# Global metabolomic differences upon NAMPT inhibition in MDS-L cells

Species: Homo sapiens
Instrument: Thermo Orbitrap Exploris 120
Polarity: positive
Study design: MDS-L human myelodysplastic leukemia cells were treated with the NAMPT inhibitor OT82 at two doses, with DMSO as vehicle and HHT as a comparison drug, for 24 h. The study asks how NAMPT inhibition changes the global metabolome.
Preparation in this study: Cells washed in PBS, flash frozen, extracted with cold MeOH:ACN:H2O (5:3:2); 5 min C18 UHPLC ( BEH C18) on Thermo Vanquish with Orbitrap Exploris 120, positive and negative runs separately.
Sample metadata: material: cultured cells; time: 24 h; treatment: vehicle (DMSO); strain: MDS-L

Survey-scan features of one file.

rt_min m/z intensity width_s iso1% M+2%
4.60 168.999 3.0e4 8 - -
4.60 158.972 2.9e4 4 - -
4.60 98.016 6.2e4 2 - -
4.60 77.500 3.2e4 6 - -
4.60 133.927 3.1e4 10 - -
4.60 112.520 9.4e4 2 - -
4.60 101.012 8.9e4 2 - -
4.60 119.536 3.0e4 2 - -
4.61 69.994 5.0e4 6 - -
4.62 100.014 2.3e5 7 - -
4.62 112.520 7.1e4 3 - -
4.62 113.029 5.9e4 10 - -
4.62 160.965 4.1e4 8 - -
4.62 114.066 3.3e4 11 - -
4.63 172.996 4.1e4 8 - -
4.63 301.888 3.3e4 2 - -
4.63 125.530 3.0e4 5 - -
4.63 175.942 8.0e4 9 - -
4.63 177.477 6.2e4 6 - -
4.63 283.370 3.1e4 2 - -
4.63 264.381 3.0e4 3 - -
4.64 68.993 4.3e5 2 - -
4.64 101.012 8.7e4 2 - -
4.64 111.044 3.7e4 11 - -
4.64 147.970 3.5e4 3 - -
4.65 74.096 3.2e5 9 - -
4.65 114.526 4.2e4 19 - -
4.65 100.033 2.9e4 3 - -
4.65 143.959 9.5e4 6 - -
4.65 78.500 4.0e4 4 - -
4.65 142.086 3.3e4 9 - -
4.66 154.086 3.0e4 12 - -
4.66 79.498 3.2e4 2 - -
4.66 183.102 2.9e4 11 - -
4.66 100.932 2.8e4 11 - -
4.67 98.016 7.5e4 3 - -
4.67 181.996 5.3e4 2 - -
4.67 158.972 2.9e4 2 - -
4.68 88.004 6.5e4 15 - -
4.69 68.993 4.0e5 2 - -
4.69 115.964 2.3e5 2 - -
4.69 101.012 9.2e4 4 - -
4.69 119.029 8.3e4 2 - -
4.70 265.886 3.3e4 6 - -
4.70 78.500 3.1e4 2 - -
4.70 146.982 3.0e4 2 - -
4.71 170.961 2.9e4 7 - -
4.72 68.993 3.5e5 2 - -
4.72 98.016 6.3e4 3 - -
4.73 87.506 4.7e4 12 - -
4.73 159.006 2.8e4 8 - -
4.74 143.959 9.9e4 8 - -
4.74 289.889 2.8e4 7 - -
4.75 68.993 3.8e5 2 - -
4.76 119.029 8.2e4 3 - -
4.76 101.011 6.3e4 6 - -
4.76 200.991 3.2e4 2 - -
4.76 146.165 2.9e4 11 - -
4.76 272.894 3.2e4 7 - -
4.77 96.515 3.0e4 4 - -
4.77 131.082 3.1e4 7 - -
4.77 249.957 2.9e4 15 - -
4.78 181.996 4.2e4 3 - -
4.78 119.029 6.0e4 2 - -
4.79 68.993 3.4e5 2 - -
4.79 98.016 6.1e4 4 - -
4.79 112.520 6.6e4 4 - -
4.79 236.957 2.9e4 9 - -
4.81 246.370 3.0e4 3 - -
4.82 101.012 9.7e4 4 - -
4.83 78.500 3.1e4 2 - -
4.83 119.029 7.4e4 4 - -
4.83 191.001 3.3e4 11 - -
4.83 69.994 3.0e4 4 - -
4.84 87.505 3.3e4 4 - -
4.85 143.959 9.6e4 2 - -
4.85 86.060 2.9e4 8 - -
4.85 101.011 8.3e4 4 - -
4.85 94.546 3.0e4 16 - -
4.87 112.520 7.0e4 8 - -
4.87 190.993 3.3e4 3 - -
4.88 181.996 5.2e4 1 - -
4.88 68.993 3.4e5 5 - -
4.88 87.506 4.5e4 4 - -
4.88 77.500 3.4e4 8 - -
4.90 101.012 8.8e4 4 - -
4.90 119.029 7.2e4 2 - -
4.92 68.993 3.0e5 1 - -
4.92 101.012 9.6e4 2 - -
4.93 181.996 4.4e4 5 - -
4.93 149.045 3.1e4 7 - -
4.93 428.037 2.9e4 2 - -
4.93 143.959 1.0e5 7 - -
4.94 170.469 3.1e4 2 - -
4.94 154.475 3.0e4 3 - -
4.94 129.903 3.0e4 3 - -
4.95 119.029 6.9e4 3 - -
